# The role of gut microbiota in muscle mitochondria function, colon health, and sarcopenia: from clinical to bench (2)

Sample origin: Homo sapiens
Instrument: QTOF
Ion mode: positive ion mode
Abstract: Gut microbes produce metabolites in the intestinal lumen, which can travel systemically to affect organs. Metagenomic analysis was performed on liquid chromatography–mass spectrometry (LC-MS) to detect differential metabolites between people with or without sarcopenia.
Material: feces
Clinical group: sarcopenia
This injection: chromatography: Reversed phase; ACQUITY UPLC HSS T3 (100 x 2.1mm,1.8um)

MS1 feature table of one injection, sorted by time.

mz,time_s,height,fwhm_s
466.2,132,4.1e2,2
404.2,132,3.9e2,4
142.0,132,3.4e2,4
326.2,132,3.1e2,5
389.2,132,2.7e2,5
293.2,133,5.4e2,4
268.1,133,4.2e2,14
251.1,133,3.8e2,15
137.1,133,3.5e2,3
83.0,133,1.7e3,3
95.1,133,1.1e3,3
220.1,133,7.4e2,3
194.0,133,5.5e2,3
295.2,133,5.4e2,8
241.0,133,4.9e2,5
213.1,133,4.7e2,2
270.2,133,4.2e2,8
275.1,133,3.2e2,2
103.0,134,1.2e3,3
160.1,134,8.3e2,3
138.1,134,3.6e2,4
276.1,134,1.6e3,3
237.1,134,1.3e3,2
195.1,134,9.5e2,4
295.2,134,7.8e2,3
387.2,134,4.5e2,5
251.2,135,1.4e3,2
225.1,135,9.9e2,3
267.1,135,7.9e2,4
292.1,135,7.3e2,5
288.2,135,4.8e2,3
268.1,135,4.6e2,2
274.2,135,4.5e2,5
273.2,135,4.1e2,2
320.2,135,4.1e2,8
332.2,135,4.0e2,5
155.1,135,4.0e2,14
86.1,135,1.6e3,3
126.1,135,1.1e3,2
207.1,135,1.0e3,3
127.1,135,4.7e2,9
141.1,135,2.6e2,2
288.1,136,8.5e2,4
184.1,136,7.4e2,3
299.1,136,7.2e2,2
252.1,136,5.6e2,3
262.1,136,5.5e2,4
144.0,136,3.8e2,4
302.1,136,2.5e2,3
150.1,136,1.1e3,2
190.0,136,1.0e3,4
116.1,136,7.1e2,16
336.2,136,5.4e2,4
263.1,136,3.4e2,3
128.1,137,1.5e3,2
246.0,137,9.3e2,4
206.0,137,7.1e2,3
240.1,137,6.2e2,5
114.5,137,5.5e2,3
390.2,137,4.7e2,3
259.2,137,6.0e2,3
336.2,138,1.0e3,3
191.0,138,3.8e2,2
338.2,138,3.7e2,6
362.2,138,2.9e2,5
253.1,138,5.7e2,4
247.1,138,4.3e2,3
221.1,139,1.5e3,3
275.1,139,1.3e3,3
122.1,139,1.2e3,4
171.0,139,6.8e2,3
170.1,139,6.4e2,2
312.1,139,6.0e2,3
332.2,139,5.0e2,5
306.1,139,5.0e2,4
123.0,139,4.8e2,71
248.1,139,4.5e2,5
318.2,139,3.3e2,2
293.2,139,3.1e2,4
296.2,139,3.1e2,3
71.0,139,6.3e2,3
164.1,139,5.6e2,3
77.0,139,4.9e2,10
79.1,139,4.7e2,4
155.1,139,3.5e2,5
192.1,140,9.0e2,3
214.1,140,7.7e2,3
174.1,140,5.8e2,3
127.1,140,5.1e2,3
323.2,140,3.8e2,7
223.1,140,2.9e2,5
153.1,140,6.6e2,20
300.1,140,4.5e2,6
278.1,140,3.2e2,9
113.1,140,2.8e2,3
97.0,140,2.6e2,6
291.2,141,1.4e3,3
378.1,141,1.0e3,3
246.1,141,4.7e2,11
311.1,141,3.9e2,2
165.1,141,3.3e2,6
218.1,141,1.1e3,2
390.2,141,5.5e2,3
163.1,141,5.5e2,3
251.2,141,4.2e2,5
255.1,141,3.6e2,6
191.1,142,1.1e3,4
71.0,142,6.0e2,7
143.0,142,9.0e2,2
298.1,142,5.0e2,5
226.1,142,5.0e2,2
91.0,142,3.7e2,9
142.1,142,3.0e2,2
132.1,143,1.2e3,4
245.1,143,7.0e2,3
172.0,143,2.3e2,4
159.1,143,1.3e3,2
144.1,143,1.2e3,3
277.1,143,1.2e3,3
256.2,143,1.1e3,3
130.1,143,1.0e3,4
118.1,143,9.0e2,6
227.1,143,7.5e2,3
234.1,143,6.2e2,5
425.2,143,5.8e2,4
303.1,143,5.7e2,3
141.0,143,5.6e2,9
133.0,143,4.3e2,7
243.0,143,3.8e2,2
170.1,143,3.6e2,3
286.1,144,7.4e2,3
359.2,144,3.8e2,3
146.1,144,1.6e3,4
200.0,144,1.3e3,2
253.2,144,8.1e2,3
213.1,144,6.8e2,4
127.0,144,4.6e2,11
132.1,144,4.2e2,9
165.1,144,3.6e2,8
154.0,144,2.9e2,5
308.2,144,2.2e2,3
182.1,145,5.3e2,18
84.1,145,4.7e2,33
164.1,145,4.6e2,8
81.1,145,4.5e2,35
158.1,145,3.9e2,6
160.1,145,5.1e2,3
365.2,145,4.4e2,4
367.2,145,3.8e2,5
307.1,145,2.9e2,3
119.1,146,7.1e2,2
197.1,146,4.5e2,9
462.2,146,4.3e2,2
152.1,146,3.9e2,3
236.1,146,2.7e2,4
185.1,146,1.3e3,3
103.0,146,1.1e3,2
197.1,146,4.5e2,22
230.1,146,4.1e2,4
250.1,147,7.3e2,2
91.0,147,5.0e2,13
294.1,147,4.9e2,8
311.2,147,4.2e2,9
315.1,147,3.9e2,2
314.2,147,2.8e2,4
347.1,147,6.3e2,4
199.1,147,5.1e2,49
213.1,147,4.2e2,11
97.0,147,3.5e2,8
78.0,147,2.6e2,3
153.1,148,8.4e2,6
271.1,148,6.0e2,2
127.1,148,5.4e2,19
160.1,148,5.1e2,2
229.1,148,4.1e2,9
101.0,148,3.6e2,9
292.1,148,2.8e2,4
211.1,148,8.0e2,11
276.1,148,5.1e2,8
81.1,148,5.1e2,2
155.1,148,4.4e2,8
330.2,148,3.0e2,2
144.0,149,1.4e3,3
237.2,149,1.0e3,4
249.1,149,5.7e2,9
107.1,149,5.2e2,22
321.2,149,4.6e2,4
310.1,149,4.1e2,13
94.0,149,3.9e2,6
165.1,149,3.6e2,10
130.1,149,2.7e2,6
183.1,149,1.1e3,4
71.0,149,6.9e2,24
141.0,149,5.7e2,11
268.2,149,4.5e2,2
259.1,149,4.2e2,3
225.1,149,2.6e2,4
103.1,150,6.8e2,3
255.1,150,4.2e2,6
241.1,150,3.9e2,20
243.1,150,3.7e2,3
113.1,150,3.6e2,4
231.2,150,9.9e2,2
295.2,150,7.1e2,4
209.1,150,3.8e2,7
385.1,150,3.6e2,2
97.0,150,3.4e2,8
380.2,150,2.9e2,3
309.1,151,9.3e2,9
380.1,151,4.3e2,5
298.1,151,4.2e2,10
81.1,151,3.9e2,4
224.1,151,3.6e2,2
191.0,151,4.7e2,12
142.1,151,4.0e2,2
360.1,151,4.0e2,3
136.1,151,3.7e2,4
331.9,151,3.0e2,15
196.1,152,8.3e2,4
125.0,152,4.1e2,17
112.0,152,3.0e2,6
174.1,152,7.0e2,3
258.2,152,4.8e2,2
93.1,152,3.1e2,12
250.1,153,6.7e2,5
252.1,153,6.5e2,4
143.0,153,3.0e2,6
160.1,153,1.0e3,5
235.1,153,4.9e2,3
279.2,153,4.1e2,2
331.2,153,3.8e2,2
130.1,153,3.5e2,4
120.1,154,7.1e2,5
239.1,154,4.0e2,44
259.9,154,3.3e2,8
265.2,154,1.8e3,3
228.1,154,1.0e3,3
264.1,154,3.6e2,4
69.5,154,3.3e2,9
309.2,155,9.4e2,3
310.1,155,5.4e2,5
151.1,155,8.8e2,27
195.1,155,6.6e2,13
86.1,156,1.6e3,2
237.2,156,1.4e3,3
326.0,156,1.1e3,3
316.2,156,4.3e2,4
317.1,156,5.8e2,5
167.1,156,2.8e2,3
384.2,156,2.7e2,3
114.1,157,8.7e2,4
190.1,157,5.3e2,4
83.0,157,2.7e2,9
158.1,157,8.6e2,2
191.0,157,4.6e2,48
261.1,157,3.9e2,7
91.0,157,3.7e2,8
85.1,157,3.2e2,5
74.9,157,3.0e2,11
155.1,157,2.9e2,2
153.1,158,9.0e2,7
391.2,158,7.0e2,3
298.1,158,5.1e2,6
267.2,158,4.9e2,4
255.1,158,4.4e2,17
57.0,158,3.0e2,4
101.0,158,2.5e2,3
87.0,158,4.8e2,55
155.1,158,3.7e2,15
133.0,158,3.7e2,15
177.0,158,3.1e2,13
227.1,158,2.6e2,2
251.1,159,5.8e2,25
188.2,159,5.2e2,2
342.2,159,5.2e2,3
141.1,159,4.7e2,18
214.1,159,3.9e2,4
229.2,159,3.2e2,6
108.0,159,3.1e2,3
339.0,159,3.7e2,3
382.2,159,3.0e2,2
85.1,159,2.6e2,6
246.1,160,1.0e3,2
182.1,160,3.2e2,3
273.1,160,7.0e2,3
205.1,160,5.5e2,5
197.1,160,5.2e2,14
290.1,160,4.6e2,3
272.9,160,3.4e2,22
296.1,160,3.4e2,2
292.1,161,1.0e3,3
260.1,161,9.1e2,3
348.1,161,4.6e2,4
316.2,161,4.4e2,4
130.1,161,8.2e2,5
191.1,161,7.0e2,3
197.1,161,6.7e2,10
178.1,161,6.5e2,4
325.2,161,5.4e2,3
130.2,161,3.6e2,3
91.0,161,3.3e2,6
364.1,162,7.0e2,3
314.2,162,5.8e2,9
327.0,162,4.8e2,2
167.1,162,3.8e2,8
317.1,162,3.1e2,4
460.3,162,7.3e2,3
287.2,162,3.8e2,4
349.0,162,3.0e2,2
329.2,163,5.0e2,11
111.1,163,3.4e2,3
145.1,163,1.5e3,3
95.0,163,8.1e2,59
159.1,163,6.6e2,3
222.2,163,6.6e2,3
309.2,163,5.5e2,3
128.1,163,4.6e2,2
235.1,163,3.0e2,5
253.1,164,7.3e2,33
395.2,164,5.1e2,3
318.2,164,9.7e2,3
359.2,164,5.6e2,4
207.1,164,4.5e2,5
331.2,164,4.4e2,3
411.3,164,4.0e2,5
229.1,164,4.0e2,7
339.0,164,3.1e2,9
328.2,165,1.2e3,4
377.2,165,1.1e3,4
81.0,165,6.0e2,40
146.1,165,5.1e2,2
227.1,165,3.0e2,3
83.0,165,2.7e2,3
260.1,165,1.1e3,2
265.2,165,1.0e3,4
195.1,165,8.8e2,33
215.1,165,7.7e2,5
295.2,165,5.4e2,7
278.1,165,4.7e2,2
264.1,165,3.7e2,4
127.1,165,3.5e2,16
340.1,165,3.2e2,6
211.1,166,9.6e2,33
180.1,166,7.2e2,3
288.2,166,4.0e2,4
107.1,166,3.4e2,8
241.1,166,3.2e2,5
188.1,166,3.1e2,5
137.1,166,3.0e2,7
120.1,166,8.5e2,5
152.0,166,4.1e2,3
269.1,166,3.6e2,5
169.1,167,7.7e2,36
360.2,167,4.6e2,5
93.1,167,4.3e2,6
267.2,167,3.5e2,2
334.2,167,3.5e2,6
322.2,167,3.2e2,2
123.1,167,2.9e2,3
77.0,167,2.6e2,7
279.1,167,1.2e3,2
145.1,167,1.1e3,2
367.1,167,7.8e2,3
281.1,167,7.2e2,3
200.1,167,7.1e2,2
224.1,167,4.1e2,6
70.1,168,3.1e2,6
153.1,168,9.5e2,11
332.2,168,5.6e2,4
126.0,168,3.6e2,7
345.2,169,1.5e3,3
257.0,169,1.5e3,131
136.1,169,1.0e3,3
309.1,169,4.9e2,8
367.2,169,4.1e2,3
97.1,169,4.0e2,9
563.3,169,4.0e2,2
136.1,169,2.6e2,3
214.1,169,8.7e2,5
141.0,169,5.3e2,30
394.1,169,4.3e2,3
241.1,169,3.6e2,7
79.1,169,3.4e2,19
261.1,169,2.6e2,4
209.1,170,6.3e2,39
442.2,170,5.5e2,3
430.3,170,3.6e2,3
226.1,170,3.2e2,3
86.1,170,1.3e3,3
182.1,170,4.4e2,4
155.1,170,3.6e2,8
138.1,171,6.8e2,6
227.1,171,3.3e2,7
101.0,171,3.2e2,4
302.2,171,8.7e2,3
241.2,171,6.0e2,6
267.2,171,4.9e2,3
239.1,171,4.5e2,33
257.2,171,3.3e2,2
324.2,171,3.2e2,3
